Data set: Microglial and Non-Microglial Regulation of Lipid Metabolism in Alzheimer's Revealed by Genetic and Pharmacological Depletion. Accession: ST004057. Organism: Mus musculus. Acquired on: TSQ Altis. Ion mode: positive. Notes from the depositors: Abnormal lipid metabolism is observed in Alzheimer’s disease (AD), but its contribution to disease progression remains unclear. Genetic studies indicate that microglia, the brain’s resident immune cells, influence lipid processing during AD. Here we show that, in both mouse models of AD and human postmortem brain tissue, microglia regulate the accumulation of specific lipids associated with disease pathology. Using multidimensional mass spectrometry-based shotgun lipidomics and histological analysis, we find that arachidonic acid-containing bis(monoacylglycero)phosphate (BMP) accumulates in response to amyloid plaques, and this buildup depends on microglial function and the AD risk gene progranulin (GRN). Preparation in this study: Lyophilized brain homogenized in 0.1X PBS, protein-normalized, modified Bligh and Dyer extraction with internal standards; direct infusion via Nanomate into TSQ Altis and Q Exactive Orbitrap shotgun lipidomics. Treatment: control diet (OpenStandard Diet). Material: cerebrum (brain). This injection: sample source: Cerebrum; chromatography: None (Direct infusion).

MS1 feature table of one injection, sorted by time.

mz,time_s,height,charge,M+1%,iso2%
956.4,53,1.9e5,-,-,-
893.9,54,2.8e5,-,-,-
880.1,54,2.6e5,-,-,-
986.8,54,2.5e5,-,-,-
651.6,55,3.5e5,-,-,-
690.6,55,3.4e5,-,-,-
992.9,55,2.4e5,-,-,-
965.2,55,2.3e5,-,-,-
650.6,55,2.3e5,-,-,-
885.3,55,2.2e5,-,-,-
984.2,55,2.1e5,-,-,-
858.2,55,2.1e5,-,-,-
629.0,55,1.8e5,-,-,-
641.2,55,1.7e5,-,-,-
955.2,55,1.6e5,-,-,-
609.7,55,1.3e5,-,-,-
608.5,55,1.2e5,-,-,-
750.7,55,6.7e5,-,-,-
674.8,55,4.9e5,-,-,-
827.6,55,4.1e5,-,-,-
980.5,55,2.8e5,-,-,-
941.6,55,2.8e5,-,-,-
966.6,55,2.6e5,-,-,-
910.6,55,2.6e5,-,-,-
668.0,55,2.2e5,-,-,-
732.1,56,3.5e5,-,-,-
717.0,56,2.7e5,-,-,-
978.9,56,2.6e5,-,-,-
926.2,56,2.2e5,-,-,-
614.1,56,1.1e5,-,-,-
629.6,57,3.9e5,-,-,-
896.7,57,3.4e5,-,-,-
727.2,57,3.3e5,-,-,-
879.6,57,2.6e5,-,-,-
915.4,57,2.4e5,-,-,-
994.2,57,2.2e5,-,-,-
992.5,57,2.2e5,-,-,-
727.9,58,3.0e5,-,-,-
901.4,58,2.8e5,-,-,-
950.9,58,2.7e5,-,-,-
955.9,58,2.5e5,-,-,-
973.0,58,2.4e5,-,-,-
659.6,58,2.4e5,1,61,-
621.6,58,2.3e5,-,-,-
917.0,58,2.1e5,-,-,-
975.5,58,2.1e5,-,-,-
715.7,59,3.8e5,-,-,-
691.4,59,3.5e5,-,-,-
888.2,59,3.0e5,-,-,-
912.5,59,2.9e5,-,-,-
970.0,59,2.8e5,-,-,-
963.7,59,2.8e5,1,88,-
645.2,59,2.6e5,-,-,-
959.4,59,2.5e5,-,-,-
949.9,59,2.4e5,-,-,-
686.5,59,2.2e5,-,-,-
613.3,59,1.9e5,-,-,-
883.1,59,1.8e5,-,-,-
666.2,59,1.3e5,-,-,-
845.0,59,3.2e5,-,-,-
981.4,59,2.7e5,-,-,-
909.8,59,2.1e5,-,-,-
643.7,59,1.8e5,-,-,-
664.4,59,1.5e5,-,-,-
746.6,60,1.0e6,-,-,-
970.7,60,3.3e5,-,-,-
925.6,60,2.5e5,1,88,-
869.1,60,2.3e5,-,-,-
940.0,60,2.3e5,-,-,-
872.0,60,2.1e5,-,-,-
686.2,60,1.9e5,-,-,-
867.6,61,3.2e5,-,-,-
604.5,61,2.2e5,-,-,-
916.3,62,2.6e5,-,-,-
958.6,62,2.5e5,-,-,-
975.2,62,2.1e5,-,-,-
637.5,62,2.0e5,-,-,-
642.4,62,1.6e5,-,-,-
824.9,63,3.1e5,-,-,-
960.8,63,2.6e5,1,69,-
648.0,63,2.5e5,-,-,-
873.7,63,2.3e5,-,-,-
868.3,63,2.1e5,-,-,-
955.1,63,2.1e5,-,-,-
620.5,63,1.8e5,-,-,-
668.4,63,1.8e5,-,-,-
649.4,63,1.8e5,-,-,-
709.6,63,5.0e5,-,-,-
870.1,63,2.9e5,1,86,-
876.6,63,2.8e5,-,-,-
632.6,63,2.6e5,-,-,-
948.0,63,2.5e5,-,-,-
957.8,63,2.4e5,-,-,-
712.9,63,2.3e5,-,-,-
928.7,63,2.3e5,-,-,-
717.7,64,3.1e5,-,-,-
866.0,64,3.1e5,-,-,-
905.9,64,2.8e5,-,-,-
936.3,64,2.7e5,-,-,-
982.9,64,2.7e5,-,-,-
720.0,64,2.5e5,-,-,-
980.8,64,2.3e5,-,-,-
987.1,64,2.1e5,-,-,-
992.0,64,2.0e5,-,-,-
678.7,64,1.7e5,-,-,-
610.0,64,1.2e5,-,-,-
745.6,65,3.8e5,-,-,-
824.2,65,3.2e5,-,-,-
970.5,65,3.0e5,-,-,-
972.5,65,2.9e5,-,-,-
846.2,65,2.8e5,-,-,-
986.4,65,2.7e5,-,-,-
995.5,65,2.6e5,-,-,-
647.1,65,2.1e5,-,-,-
880.8,65,2.1e5,-,-,-
619.1,65,1.9e5,-,-,-
616.9,65,1.9e5,-,-,-
648.9,65,1.8e5,-,-,-
652.3,65,1.8e5,-,-,-
644.7,65,1.7e5,-,-,-
751.6,66,5.6e5,-,-,-
621.3,66,3.7e5,-,-,-
965.8,66,3.1e5,-,-,-
944.0,66,3.0e5,-,-,-
690.2,66,2.9e5,-,-,-
876.0,66,2.8e5,-,-,-
629.5,66,2.8e5,-,-,-
969.5,66,2.6e5,-,-,-
988.8,66,2.6e5,1,97,-
961.5,66,2.4e5,1,87,-
615.2,66,2.3e5,-,-,-
618.6,66,2.3e5,-,-,-
656.7,66,1.8e5,-,-,-
605.0,66,1.7e5,-,-,-
613.2,66,1.6e5,-,-,-
867.7,67,2.8e5,-,-,-
663.3,67,2.4e5,-,-,-
979.9,67,2.0e5,-,-,-
613.0,67,1.7e5,-,-,-
657.4,67,3.1e5,-,-,-
942.4,67,3.0e5,-,-,-
941.5,67,2.7e5,-,-,-
881.3,67,2.6e5,-,-,-
950.4,67,2.5e5,-,-,-
997.5,67,2.4e5,-,-,-
928.4,67,2.2e5,-,-,-
635.8,67,1.3e5,-,-,-
977.7,68,2.5e5,-,-,-
702.2,68,2.4e5,-,-,-
733.8,68,2.3e5,-,-,-
714.0,68,2.3e5,-,-,-
959.8,68,2.2e5,-,-,-
983.4,68,2.0e5,-,-,-
620.9,68,2.0e5,-,-,-
628.7,68,1.6e5,-,-,-
608.0,68,1.1e5,-,-,-
869.6,69,3.4e5,-,-,-
661.4,69,3.1e5,-,-,-
868.7,69,3.0e5,-,-,-
717.3,69,2.7e5,-,-,-
887.0,69,2.6e5,-,-,-
926.4,69,2.5e5,-,-,-
974.3,69,2.4e5,1,84,-
925.2,69,2.3e5,-,-,-
715.4,69,2.2e5,-,-,-
964.5,69,2.2e5,-,-,-
659.1,69,2.2e5,-,-,-
655.9,69,1.6e5,-,-,-
952.9,70,2.6e5,-,-,-
908.4,70,2.4e5,-,-,-
968.9,70,2.4e5,-,-,-
939.0,70,2.2e5,-,-,-
871.0,70,1.9e5,-,-,-
622.6,70,1.7e5,-,-,-
891.8,71,2.5e5,-,-,-
920.3,71,2.5e5,-,-,-
875.6,71,2.4e5,-,-,-
928.1,71,2.3e5,-,-,-
639.5,71,1.8e5,-,-,-
601.5,71,3.6e5,-,-,-
933.3,71,2.4e5,-,-,-
676.9,71,2.4e5,-,-,-
889.3,71,2.3e5,-,-,-
977.3,71,2.2e5,-,-,-
629.1,71,2.0e5,-,-,-
630.2,71,1.9e5,-,-,-
641.4,71,1.9e5,-,-,-
634.1,71,1.6e5,-,-,-
907.8,72,3.3e5,-,-,-
945.9,72,3.2e5,-,-,-
918.9,72,2.8e5,-,-,-
902.3,72,2.8e5,-,-,-
953.7,72,2.5e5,-,-,-
867.4,72,2.5e5,-,-,-
999.2,72,2.5e5,-,-,-
978.3,72,2.4e5,-,-,-
671.6,72,2.3e5,-,-,-
625.8,72,1.8e5,-,-,-
617.8,72,1.8e5,-,-,-
750.5,73,7.4e5,-,-,-
